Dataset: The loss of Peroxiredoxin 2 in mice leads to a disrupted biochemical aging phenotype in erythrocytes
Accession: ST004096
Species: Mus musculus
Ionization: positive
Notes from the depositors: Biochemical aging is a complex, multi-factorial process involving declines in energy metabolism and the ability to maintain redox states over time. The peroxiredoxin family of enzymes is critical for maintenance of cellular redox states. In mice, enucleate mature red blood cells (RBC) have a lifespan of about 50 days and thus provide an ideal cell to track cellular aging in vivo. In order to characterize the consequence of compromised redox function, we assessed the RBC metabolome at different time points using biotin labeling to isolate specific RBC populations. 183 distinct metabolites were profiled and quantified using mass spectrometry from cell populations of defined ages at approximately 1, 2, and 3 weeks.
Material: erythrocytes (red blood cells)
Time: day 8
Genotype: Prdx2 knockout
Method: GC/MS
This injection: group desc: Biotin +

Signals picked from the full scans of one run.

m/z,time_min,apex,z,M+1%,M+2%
280.6,12.74,9.8e4,-,-,-
429.2,12.74,6.5e4,-,-,-
91.1,12.75,6.7e4,-,-,-
205.6,12.75,8.4e4,-,-,-
206.2,12.75,9.7e4,-,-,-
283.1,12.75,6.2e4,-,-,-
209.1,12.76,9.2e4,1,25,-
177.2,12.76,6.4e4,-,-,-
133.2,12.77,6.2e4,-,-,-
72.2,12.80,9.0e4,-,-,-
299.2,12.80,7.4e4,-,-,-
340.7,12.80,6.2e4,-,-,-
77.0,12.82,9.9e4,-,-,-
192.3,12.82,6.0e4,-,-,-
193.1,12.83,8.4e4,-,-,-
148.2,12.83,7.7e4,-,-,-
191.1,12.83,1.1e5,-,-,-
206.0,12.83,7.1e4,-,-,-
341.1,12.85,1.0e5,-,-,-
74.1,12.86,6.8e4,-,-,-
134.4,12.86,6.2e4,-,-,-
96.2,12.86,9.0e4,-,-,-
245.3,12.86,9.0e4,-,-,-
55.1,12.86,6.8e4,-,-,-
192.5,12.87,6.2e4,-,-,-
146.6,12.88,1.4e5,-,-,-
267.2,12.88,6.6e4,-,-,-
209.1,12.88,1.3e5,-,-,-
76.9,12.88,7.2e4,-,-,-
342.0,12.89,7.6e4,1,27,-
221.2,12.89,1.4e5,-,-,-
354.9,12.90,6.9e4,-,-,-
71.3,12.90,5.9e4,-,-,-
135.2,12.90,7.8e4,-,-,-
190.9,12.92,8.3e4,1,23,-
96.0,12.92,7.2e4,-,-,-
281.0,12.93,1.5e5,-,-,-
74.3,12.94,8.9e4,-,-,-
206.5,12.94,1.6e5,-,-,-
149.1,12.94,6.1e4,1,20,-
93.1,12.95,7.6e4,-,-,-
221.2,12.95,6.5e4,-,-,-
95.0,12.97,6.2e4,-,-,-
299.3,12.98,8.1e4,-,-,-
206.0,12.98,7.9e4,-,-,-
193.2,12.99,8.5e4,-,-,-
133.3,12.99,6.4e4,-,-,-
206.4,13.00,1.6e5,-,-,-
340.8,13.00,7.9e4,-,-,-
192.1,13.01,6.2e4,-,-,-
283.1,13.02,8.8e4,-,-,-
95.9,13.03,7.7e4,-,-,-
205.0,13.05,6.6e4,-,-,-
255.2,13.06,6.0e4,1,25,-
90.4,13.07,2.4e5,-,-,-
89.5,13.07,9.8e4,-,-,-
119.3,13.07,9.7e4,-,-,-
56.1,13.07,1.8e5,-,-,-
78.0,13.07,1.7e5,-,-,-
116.8,13.07,1.2e5,-,-,-
85.2,13.07,1.1e5,-,-,-
106.1,13.07,1.1e5,-,-,-
65.1,13.07,1.0e5,-,-,-
329.2,13.07,9.7e4,-,-,-
103.3,13.07,9.0e4,-,-,-
79.1,13.07,7.9e4,-,-,-
58.1,13.07,7.1e4,-,-,-
328.2,13.07,6.6e4,-,-,-
97.1,13.07,6.2e4,-,-,-
118.0,13.07,6.1e4,-,-,-
132.7,13.07,2.1e5,-,-,-
69.1,13.07,1.5e5,-,-,-
117.2,13.07,1.1e5,-,-,-
77.1,13.07,7.5e4,-,-,-
70.0,13.07,7.4e4,-,-,-
134.3,13.07,7.4e4,-,-,-
120.3,13.07,6.2e4,-,-,-
68.0,13.07,6.1e4,-,-,-
89.2,13.07,5.9e4,-,-,-
221.0,13.10,6.3e4,-,-,-
133.3,13.11,8.3e4,-,-,-
221.3,13.11,7.5e4,-,-,-
206.0,13.11,1.4e5,-,-,-
149.1,13.12,2.2e5,1,15,-
55.1,13.12,7.6e4,-,-,-
70.1,13.12,7.1e4,-,-,-
76.1,13.12,6.1e4,-,-,-
54.9,13.12,7.4e4,-,-,-
192.0,13.12,5.9e4,-,-,-
72.0,13.12,6.2e4,-,-,-
429.2,13.12,6.2e4,-,-,-
74.1,13.13,1.1e5,-,-,-
146.4,13.15,1.3e5,-,-,-
325.3,13.15,6.6e4,-,-,-
206.4,13.15,1.7e5,-,-,-
59.0,13.15,6.2e4,-,-,-
283.2,13.16,9.4e4,-,-,-
131.0,13.16,6.9e4,-,-,-
204.8,13.17,6.7e4,-,-,-
119.0,13.17,8.0e4,-,-,-
